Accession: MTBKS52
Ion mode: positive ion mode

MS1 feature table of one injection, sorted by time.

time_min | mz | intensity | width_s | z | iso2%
17.46 | 511.482 | 1.5e1 | 4 | - | -
17.47 | 568.538 | 7.8e1 | 16 | - | -
17.47 | 660.597 | 6.4e1 | 4 | - | -
17.47 | 686.590 | 4.8e1 | 3 | - | -
17.47 | 609.554 | 4.4e1 | 4 | - | -
17.47 | 675.631 | 3.4e1 | 6 | - | -
17.47 | 469.905 | 3.2e1 | 2 | - | -
17.47 | 961.494 | 3.2e1 | 4 | - | -
17.47 | 643.533 | 2.8e1 | 5 | - | -
17.47 | 473.205 | 1.7e1 | 3 | - | -
17.48 | 616.527 | 6.7e1 | 14 | - | -
17.48 | 644.565 | 5.8e1 | 20 | - | -
17.48 | 642.545 | 5.3e1 | 5 | - | -
17.48 | 603.516 | 4.5e1 | 12 | - | -
17.48 | 496.461 | 2.8e1 | 4 | - | -
17.48 | 726.613 | 2.6e1 | 6 | - | -
17.48 | 442.284 | 2.4e1 | 4 | - | -
17.48 | 470.435 | 1.9e1 | 3 | - | -
17.48 | 634.826 | 1.7e1 | 3 | - | -
17.49 | 576.504 | 7.2e1 | 25 | - | -
17.49 | 553.518 | 3.4e1 | 4 | - | -
17.49 | 744.694 | 3.2e1 | 7 | - | -
17.49 | 673.586 | 3.2e1 | 4 | - | -
17.49 | 541.520 | 2.4e1 | 3 | - | -
17.50 | 602.521 | 6.1e1 | 12 | - | -
17.50 | 591.523 | 5.9e1 | 6 | - | -
17.50 | 652.628 | 5.7e1 | 4 | 1 | -
17.50 | 536.476 | 5.7e1 | 7 | - | -
17.50 | 534.460 | 5.1e1 | 4 | - | -
17.50 | 642.551 | 4.8e1 | 5 | - | -
17.50 | 560.479 | 4.1e1 | 12 | - | -
17.50 | 586.492 | 3.7e1 | 9 | - | -
17.50 | 443.302 | 1.7e1 | 6 | - | -
17.50 | 579.521 | 6.1e1 | 5 | - | -
17.50 | 565.509 | 5.3e1 | 5 | - | -
17.50 | 629.538 | 4.0e1 | 8 | - | -
17.50 | 506.431 | 2.7e1 | 5 | - | -
17.50 | 518.424 | 2.3e1 | 4 | - | -
17.50 | 482.443 | 2.2e1 | 7 | - | -
17.50 | 685.600 | 1.9e1 | 3 | - | -
17.50 | 729.643 | 1.8e1 | 3 | - | -
17.50 | 760.703 | 1.3e1 | 3 | - | -
17.51 | 554.523 | 6.6e1 | 20 | - | -
17.51 | 690.621 | 5.9e1 | 9 | - | -
17.51 | 540.506 | 5.5e1 | 3 | - | -
17.51 | 607.543 | 5.3e1 | 6 | - | -
17.51 | 628.532 | 4.9e1 | 7 | - | -
17.51 | 583.552 | 3.7e1 | 3 | - | -
17.51 | 569.537 | 3.7e1 | 5 | - | -
17.51 | 706.666 | 3.6e1 | 5 | - | -
17.51 | 728.660 | 3.3e1 | 7 | - | -
17.51 | 498.467 | 3.0e1 | 5 | - | -
17.51 | 853.385 | 1.4e1 | 6 | - | -
17.52 | 630.546 | 6.7e1 | 11 | - | -
17.52 | 562.491 | 6.5e1 | 7 | - | -
17.52 | 611.596 | 3.5e1 | 4 | - | -
17.52 | 667.635 | 3.4e1 | 12 | - | -
17.52 | 677.626 | 3.3e1 | 3 | - | -
17.52 | 555.518 | 3.0e1 | 3 | - | -
17.52 | 720.667 | 3.0e1 | 5 | - | -
17.52 | 182.190 | 2.9e1 | 10 | - | -
17.52 | 585.463 | 2.7e1 | 4 | - | -
17.53 | 605.533 | 5.1e1 | 9 | - | -
17.53 | 526.504 | 4.6e1 | 13 | - | -
17.53 | 551.486 | 4.5e1 | 6 | - | -
17.53 | 508.452 | 3.0e1 | 9 | - | -
17.54 | 548.481 | 5.6e1 | 13 | - | -
17.54 | 510.466 | 4.2e1 | 13 | - | -
17.54 | 589.499 | 4.2e1 | 11 | - | -
17.54 | 362.903 | 3.7e1 | 4 | - | -
17.54 | 546.463 | 3.5e1 | 4 | - | -
17.54 | 679.635 | 3.3e1 | 4 | - | -
17.54 | 532.454 | 2.9e1 | 4 | - | -
17.54 | 547.467 | 2.8e1 | 7 | - | -
17.55 | 664.617 | 6.1e1 | 3 | - | -
17.55 | 524.476 | 4.9e1 | 4 | 1 | -
17.55 | 588.508 | 4.9e1 | 6 | - | -
17.55 | 522.470 | 4.6e1 | 5 | - | -
17.55 | 732.657 | 2.7e1 | 4 | - | -
17.55 | 528.505 | 2.3e1 | 12 | - | -
17.55 | 494.434 | 2.1e1 | 4 | - | -
17.56 | 659.571 | 3.6e1 | 3 | - | -
17.56 | 505.430 | 2.1e1 | 4 | - | -
17.56 | 359.218 | 1.9e1 | 4 | - | -
17.56 | 596.564 | 7.2e1 | 16 | - | -
17.56 | 637.593 | 4.8e1 | 6 | - | -
17.56 | 718.646 | 3.8e1 | 6 | - | -
17.56 | 229.140 | 3.5e1 | 8 | - | -
17.56 | 684.592 | 3.3e1 | 3 | - | -
17.56 | 673.594 | 2.8e1 | 7 | - | -
17.56 | 419.291 | 2.2e1 | 5 | - | -
17.57 | 686.605 | 4.3e1 | 4 | - | -
17.57 | 520.444 | 3.1e1 | 10 | - | -
17.57 | 533.441 | 2.2e1 | 4 | - | -
17.57 | 731.666 | 2.2e1 | 6 | - | -
17.57 | 713.614 | 2.1e1 | 2 | - | -
17.57 | 217.100 | 1.7e1 | 3 | - | -
17.58 | 662.608 | 6.9e1 | 7 | - | -
17.58 | 524.484 | 3.7e1 | 6 | - | -
17.58 | 572.474 | 3.1e1 | 5 | - | -
17.58 | 773.733 | 2.2e1 | 4 | - | -
17.58 | 519.433 | 1.8e1 | 4 | - | -
17.58 | 595.432 | 1.6e1 | 4 | - | -
17.59 | 579.516 | 4.6e1 | 8 | - | -
17.59 | 567.524 | 3.8e1 | 7 | - | -
17.59 | 691.630 | 3.3e1 | 8 | - | -
17.59 | 598.596 | 2.4e1 | 6 | - | -
17.59 | 1221.644 | 2.2e1 | 6 | - | -
17.59 | 766.652 | 1.9e1 | 5 | - | -
17.59 | 527.494 | 1.9e1 | 7 | - | -
17.60 | 634.572 | 7.7e1 | 4 | - | -
17.60 | 594.554 | 7.5e1 | 7 | - | -
17.60 | 618.547 | 6.8e1 | 10 | - | -
17.60 | 604.527 | 6.2e1 | 4 | - | -
17.60 | 102.132 | 4.3e1 | 10 | - | -
17.60 | 129.992 | 4.3e1 | 21 | - | -
17.60 | 186.147 | 3.4e1 | 6 | - | -
17.60 | 197.975 | 1.8e1 | 10 | - | -
17.60 | 147.938 | 1.3e1 | 4 | - | -
17.61 | 105.960 | 4.2e1 | 3 | - | -
17.61 | 613.489 | 3.0e1 | 8 | - | -
17.61 | 229.133 | 2.9e1 | 11 | - | -
17.61 | 675.593 | 2.9e1 | 4 | - | -
17.61 | 462.825 | 2.2e1 | 6 | - | -
17.61 | 664.624 | 6.0e1 | 4 | - | -
17.61 | 602.513 | 5.7e1 | 3 | - | -
17.61 | 960.503 | 2.2e1 | 5 | - | -
17.61 | 496.454 | 2.2e1 | 9 | - | -
17.61 | 722.868 | 1.5e1 | 4 | - | -
17.62 | 537.888 | 4.7e1 | 4 | - | -
17.62 | 601.494 | 3.3e1 | 4 | - | -
17.63 | 636.583 | 7.2e1 | 2 | - | -
17.63 | 608.558 | 7.1e1 | 3 | - | -
17.63 | 822.466 | 5.3e1 | 6 | - | -
17.63 | 540.508 | 4.4e1 | 4 | - | -
17.63 | 877.773 | 3.8e1 | 3 | - | -
17.63 | 841.731 | 3.0e1 | 3 | - | -
17.64 | 640.534 | 3.2e1 | 8 | - | -
17.64 | 561.479 | 2.6e1 | 3 | - | -
17.64 | 421.307 | 2.5e1 | 3 | - | -
17.65 | 1013.721 | 4.2e1 | 4 | - | -
17.65 | 546.465 | 3.4e1 | 9 | - | -
17.65 | 553.515 | 3.2e1 | 3 | - | -
17.65 | 530.799 | 3.0e1 | 7 | - | -
17.65 | 572.485 | 2.2e1 | 5 | - | -
17.65 | 748.716 | 1.3e1 | 6 | - | -
17.66 | 734.734 | 6.2e1 | 12 | - | -
17.66 | 656.565 | 3.7e1 | 6 | - | -
17.66 | 569.542 | 2.7e1 | 4 | - | -
17.67 | 602.527 | 5.7e1 | 4 | - | -
17.67 | 959.499 | 3.1e1 | 12 | - | -
17.67 | 703.801 | 2.9e1 | 3 | - | -
17.67 | 499.876 | 2.0e1 | 4 | - | -
17.67 | 741.820 | 6.2e1 | 13 | - | -
17.67 | 802.722 | 5.5e1 | 9 | - | -
17.67 | 635.581 | 3.8e1 | 3 | - | -
17.67 | 1278.586 | 3.3e1 | 8 | - | -
17.67 | 1285.658 | 3.0e1 | 4 | - | -
17.67 | 726.618 | 3.0e1 | 3 | - | -
17.67 | 532.453 | 2.6e1 | 4 | - | -
17.67 | 486.235 | 2.5e1 | 5 | - | -
17.68 | 610.585 | 6.7e1 | 6 | - | -
17.68 | 605.851 | 6.0e1 | 10 | - | -
17.68 | 945.753 | 5.7e1 | 7 | - | -
17.68 | 1246.648 | 5.0e1 | 8 | - | -
17.68 | 571.458 | 2.7e1 | 3 | - | -
17.68 | 689.624 | 2.7e1 | 6 | - | -
17.68 | 535.462 | 2.4e1 | 3 | - | -
17.68 | 523.463 | 2.3e1 | 8 | - | -
17.68 | 505.425 | 1.6e1 | 2 | - | -
17.69 | 1178.658 | 6.7e1 | 6 | - | -
17.69 | 605.865 | 6.7e1 | 4 | - | -
17.69 | 870.710 | 6.1e1 | 6 | - | -
17.69 | 1074.654 | 4.7e1 | 11 | - | -
17.69 | 609.422 | 4.5e1 | 6 | - | -
17.69 | 1081.714 | 4.2e1 | 8 | - | -
17.69 | 666.778 | 3.2e1 | 3 | - | -
17.69 | 977.681 | 3.1e1 | 6 | - | -
17.69 | 661.587 | 3.1e1 | 6 | - | -
17.69 | 1414.540 | 2.9e1 | 6 | - | -
17.69 | 629.540 | 2.3e1 | 9 | - | -
17.69 | 294.931 | 1.9e1 | 6 | - | -
17.69 | 722.588 | 1.7e1 | 4 | - | -
17.70 | 1110.693 | 7.2e1 | 5 | - | -
17.70 | 938.686 | 6.1e1 | 8 | - | -
17.70 | 401.918 | 5.8e1 | 5 | - | -
17.70 | 678.622 | 4.6e1 | 4 | - | -
17.70 | 744.671 | 2.9e1 | 3 | - | -
17.70 | 771.777 | 2.6e1 | 7 | - | -
17.71 | 568.542 | 5.0e1 | 8 | - | -
17.71 | 690.625 | 4.7e1 | 4 | - | -
17.71 | 1022.561 | 4.4e1 | 7 | - | -
17.71 | 1221.630 | 3.0e1 | 7 | - | -
17.71 | 670.586 | 2.9e1 | 8 | - | -
17.71 | 583.565 | 2.8e1 | 10 | - | -
17.71 | 687.603 | 2.5e1 | 4 | - | -
17.71 | 597.467 | 2.4e1 | 7 | - | -
17.71 | 1450.608 | 2.2e1 | 4 | - | -
17.72 | 632.556 | 7.6e1 | 4 | - | -
17.72 | 590.519 | 7.5e1 | 13 | - | -
17.72 | 469.896 | 7.3e1 | 14 | - | -
17.72 | 664.607 | 6.5e1 | 5 | - | -
17.72 | 550.494 | 6.1e1 | 6 | - | -
17.72 | 588.496 | 4.3e1 | 10 | - | -
17.72 | 841.755 | 2.5e1 | 5 | - | -
17.72 | 446.864 | 1.9e1 | 5 | - | -
17.72 | 543.424 | 1.7e1 | 4 | - | -
17.72 | 564.510 | 7.0e1 | 9 | - | -
17.72 | 809.803 | 6.1e1 | 10 | - | -
17.72 | 802.738 | 5.5e1 | 4 | - | -
17.72 | 1006.663 | 4.9e1 | 5 | - | -
17.72 | 537.874 | 4.6e1 | 6 | - | -
17.72 | 704.636 | 4.3e1 | 5 | - | -
17.72 | 822.448 | 4.1e1 | 4 | - | -
17.72 | 1113.661 | 2.6e1 | 3 | - | -
17.73 | 648.595 | 7.4e1 | 9 | - | -
17.73 | 1013.746 | 3.6e1 | 6 | - | -
17.73 | 1111.662 | 2.2e1 | 4 | - | -
17.74 | 974.741 | 6.3e1 | 4 | - | -
17.74 | 591.523 | 5.1e1 | 10 | - | -
17.74 | 605.520 | 4.5e1 | 6 | - | -
17.74 | 574.488 | 4.4e1 | 7 | - | -
17.74 | 712.611 | 2.9e1 | 5 | - | -
17.74 | 558.461 | 2.4e1 | 6 | - | -
17.74 | 703.808 | 2.2e1 | 4 | - | -
17.74 | 707.671 | 1.5e1 | 6 | - | -
17.75 | 604.535 | 7.1e1 | 4 | - | -
17.75 | 630.541 | 6.1e1 | 6 | - | -
17.75 | 660.587 | 6.0e1 | 16 | - | -
17.75 | 673.841 | 5.6e1 | 12 | - | -
17.75 | 536.477 | 4.9e1 | 4 | 1 | -
17.75 | 524.490 | 4.4e1 | 5 | - | -
17.75 | 635.590 | 4.3e1 | 5 | - | -
17.75 | 609.573 | 4.2e1 | 8 | - | -
17.75 | 560.482 | 3.8e1 | 6 | - | -
17.75 | 533.437 | 2.6e1 | 4 | - | -
17.75 | 473.194 | 2.1e1 | 6 | - | -
17.75 | 1222.640 | 2.1e1 | 3 | - | -
17.75 | 909.699 | 1.8e1 | 7 | - | -
17.75 | 984.767 | 1.7e1 | 5 | - | -
17.75 | 948.714 | 1.6e1 | 3 | - | -
17.76 | 646.587 | 6.5e1 | 3 | - | -
17.76 | 568.533 | 6.0e1 | 3 | - | -
17.76 | 664.622 | 6.0e1 | 4 | - | -
17.76 | 540.516 | 5.4e1 | 7 | - | -
17.76 | 607.544 | 5.2e1 | 9 | - | -
17.76 | 579.512 | 4.3e1 | 4 | - | -
17.76 | 577.508 | 4.1e1 | 4 | - | -
17.76 | 668.563 | 3.8e1 | 5 | - | -
17.76 | 633.570 | 3.8e1 | 6 | - | -
17.76 | 841.735 | 2.8e1 | 4 | - | -
17.76 | 525.475 | 2.3e1 | 4 | - | -
17.76 | 803.723 | 1.8e1 | 4 | - | -
17.77 | 576.497 | 6.8e1 | 4 | - | -
17.77 | 676.616 | 6.3e1 | 16 | - | -
17.77 | 554.519 | 5.9e1 | 6 | - | -
17.77 | 401.920 | 5.9e1 | 3 | - | -
17.77 | 658.566 | 5.6e1 | 3 | - | -
17.77 | 600.498 | 3.7e1 | 4 | - | -
17.77 | 520.446 | 2.9e1 | 4 | - | -
17.77 | 724.636 | 2.6e1 | 4 | - | -
17.77 | 726.633 | 2.3e1 | 5 | - | -
17.77 | 750.713 | 2.2e1 | 3 | - | -
17.77 | 899.641 | 1.7e1 | 2 | - | -
17.78 | 582.545 | 7.0e1 | 5 | - | -
17.78 | 624.597 | 6.5e1 | 6 | - | -
17.78 | 538.492 | 5.4e1 | 3 | - | -
17.78 | 581.542 | 5.4e1 | 6 | - | -
17.78 | 652.608 | 5.4e1 | 4 | - | -
17.78 | 588.505 | 5.3e1 | 4 | - | -
17.78 | 562.495 | 5.1e1 | 8 | - | -
17.78 | 526.500 | 4.9e1 | 3 | - | -
17.78 | 686.594 | 3.7e1 | 5 | - | -
17.78 | 628.529 | 3.6e1 | 7 | - | -
17.78 | 553.507 | 3.6e1 | 4 | - | -
17.78 | 575.489 | 3.3e1 | 6 | - | -
17.78 | 504.401 | 1.6e1 | 4 | - | -
17.78 | 594.555 | 7.8e1 | 5 | - | -
17.78 | 618.553 | 7.0e1 | 4 | - | -
17.78 | 642.541 | 4.8e1 | 4 | - | -
17.78 | 672.596 | 4.1e1 | 4 | - | -
17.78 | 304.961 | 1.8e1 | 5 | - | -
17.79 | 637.600 | 4.2e1 | 9 | - | -
17.80 | 666.632 | 5.0e1 | 6 | - | -
17.82 | 190.976 | 7.5e1 | 2 | - | -
17.82 | 100.017 | 5.8e1 | 2 | - | -
17.82 | 101.512 | 3.7e1 | 2 | - | -
17.83 | 467.247 | 7.6e1 | 3 | - | -
17.83 | 102.513 | 5.9e1 | 2 | - | -
17.83 | 138.980 | 5.8e1 | 3 | - | -
17.83 | 137.965 | 5.3e1 | 4 | - | -
17.83 | 117.964 | 3.7e1 | 4 | - | -
17.83 | 165.984 | 7.4e1 | 6 | - | -
17.83 | 124.960 | 3.3e1 | 4 | - | -
17.84 | 158.004 | 6.7e1 | 9 | - | -
17.84 | 112.966 | 4.6e1 | 4 | - | -
17.84 | 178.992 | 3.0e1 | 2 | - | -
17.86 | 358.795 | 4.3e1 | 5 | - | -
17.86 | 146.979 | 2.3e1 | 5 | - | -
17.86 | 163.986 | 2.1e1 | 6 | - | -
17.87 | 239.885 | 6.7e1 | 5 | - | -
17.87 | 459.706 | 2.0e1 | 4 | - | -
17.87 | 509.668 | 1.6e1 | 4 | - | -
17.88 | 253.900 | 6.3e1 | 3 | - | -
17.88 | 370.814 | 4.5e1 | 8 | - | -
17.88 | 429.714 | 3.4e1 | 3 | - | -
17.88 | 446.693 | 3.2e1 | 4 | - | -
17.88 | 458.706 | 3.1e1 | 4 | - | -
17.88 | 126.972 | 3.0e1 | 4 | - | -
17.88 | 176.970 | 1.7e1 | 4 | - | -
17.88 | 355.814 | 1.7e1 | 4 | - | -
17.89 | 131.933 | 7.1e1 | 3 | - | -
17.89 | 354.822 | 5.5e1 | 2 | - | -
17.89 | 413.727 | 3.4e1 | 4 | - | -
17.89 | 133.932 | 2.6e1 | 3 | - | -
17.89 | 172.958 | 6.6e1 | 4 | - | -
17.89 | 214.883 | 2.8e1 | 4 | - | -
17.89 | 111.522 | 2.0e1 | 8 | - | -
17.89 | 139.927 | 1.3e1 | 3 | - | -
17.90 | 174.953 | 2.2e1 | 4 | - | -
17.90 | 124.965 | 2.0e1 | 5 | - | -
17.90 | 108.966 | 1.6e1 | 4 | - | -
17.91 | 270.882 | 5.4e1 | 4 | - | -
17.91 | 325.812 | 1.9e1 | 4 | - | -
17.91 | 387.786 | 1.7e1 | 3 | - | -
17.92 | 259.880 | 3.9e1 | 9 | - | -
17.92 | 139.965 | 3.3e1 | 5 | - | -
17.92 | 143.044 | 1.3e1 | 6 | - | -
17.93 | 453.760 | 4.7e1 | 7 | - | -
17.93 | 275.881 | 4.6e1 | 11 | - | -
17.93 | 109.024 | 2.0e1 | 7 | - | -
17.93 | 127.974 | 2.0e1 | 7 | - | -
17.93 | 141.000 | 1.6e1 | 5 | - | -
17.94 | 408.766 | 6.5e1 | 5 | - | -
17.94 | 420.768 | 3.2e1 | 5 | - | -
17.94 | 151.948 | 1.4e1 | 6 | - | -
17.94 | 156.970 | 5.2e1 | 3 | - | -
17.94 | 304.874 | 3.9e1 | 3 | - | -
17.94 | 361.788 | 1.6e1 | 5 | - | -
17.95 | 169.979 | 6.1e1 | 12 | - | -
17.95 | 110.525 | 3.6e1 | 15 | - | -
17.96 | 145.933 | 3.5e1 | 4 | - | -
17.96 | 110.522 | 3.0e1 | 8 | - | -
17.96 | 146.977 | 2.5e1 | 10 | - | -
17.96 | 117.936 | 2.0e1 | 2 | - | -
17.97 | 293.839 | 2.1e1 | 4 | - | -
17.97 | 113.018 | 1.3e1 | 6 | - | -
17.99 | 270.875 | 2.4e1 | 5 | - | -
17.99 | 187.953 | 1.4e1 | 4 | - | -
17.99 | 163.990 | 1.4e1 | 5 | - | -
18.00 | 112.023 | 3.3e1 | 5 | - | -
18.00 | 455.746 | 2.9e1 | 4 | - | -
18.00 | 137.989 | 2.6e1 | 6 | - | -
18.00 | 131.972 | 2.2e1 | 11 | - | -
18.00 | 405.778 | 1.6e1 | 4 | - | -
18.00 | 159.969 | 6.8e1 | 26 | - | -
18.00 | 351.848 | 1.4e1 | 3 | - | -
18.00 | 281.886 | 1.3e1 | 4 | - | -
18.01 | 363.765 | 2.2e1 | 3 | - | -
18.01 | 223.906 | 2.1e1 | 6 | - | -
18.01 | 125.474 | 2.0e1 | 12 | - | -
18.02 | 185.959 | 3.1e1 | 8 | - | -
18.02 | 318.777 | 1.3e1 | 4 | - | -
18.03 | 108.970 | 1.4e1 | 7 | - | -
18.04 | 131.936 | 1.6e1 | 5 | - | -
18.04 | 185.915 | 1.5e1 | 5 | - | -
18.04 | 127.458 | 1.4e1 | 7 | - | -
18.05 | 334.853 | 5.3e1 | 4 | - | -
18.05 | 184.982 | 2.0e1 | 3 | - | -
18.05 | 133.973 | 1.5e1 | 7 | - | -
18.05 | 127.969 | 1.3e1 | 6 | - | -
18.06 | 241.877 | 4.5e1 | 11 | - | -
18.06 | 338.826 | 3.9e1 | 13 | - | -
18.06 | 165.448 | 3.8e1 | 12 | - | -
18.07 | 287.881 | 6.3e1 | 10 | - | -
18.07 | 414.727 | 4.8e1 | 8 | - | -
18.07 | 410.752 | 3.0e1 | 9 | - | -
18.07 | 134.477 | 1.4e1 | 8 | - | -
18.09 | 193.919 | 7.6e1 | 22 | - | -
18.09 | 455.750 | 2.0e1 | 3 | - | -
18.10 | 310.836 | 4.4e1 | 2 | - | -
18.10 | 256.876 | 2.4e1 | 4 | - | -
18.11 | 149.953 | 1.9e1 | 6 | - | -
18.11 | 415.737 | 1.6e1 | 5 | - | -
18.13 | 287.879 | 7.8e1 | 10 | - | -
18.13 | 334.860 | 5.7e1 | 8 | - | -
18.13 | 145.938 | 4.0e1 | 6 | - | -
18.13 | 363.773 | 3.7e1 | 9 | - | -
18.14 | 114.971 | 7.3e1 | 26 | - | -
18.14 | 318.785 | 2.5e1 | 8 | - | -
18.16 | 115.972 | 4.7e1 | 18 | - | -
18.16 | 310.839 | 3.0e1 | 8 | - | -
18.16 | 131.977 | 1.7e1 | 5 | - | -
18.17 | 139.966 | 7.2e1 | 8 | - | -
18.17 | 117.937 | 2.1e1 | 5 | - | -
18.17 | 112.021 | 1.9e1 | 8 | - | -
18.19 | 142.964 | 6.6e1 | 12 | - | -
18.19 | 145.933 | 3.2e1 | 4 | - | -
18.19 | 140.956 | 2.5e1 | 12 | - | -
18.21 | 158.002 | 1.4e1 | 5 | - | -
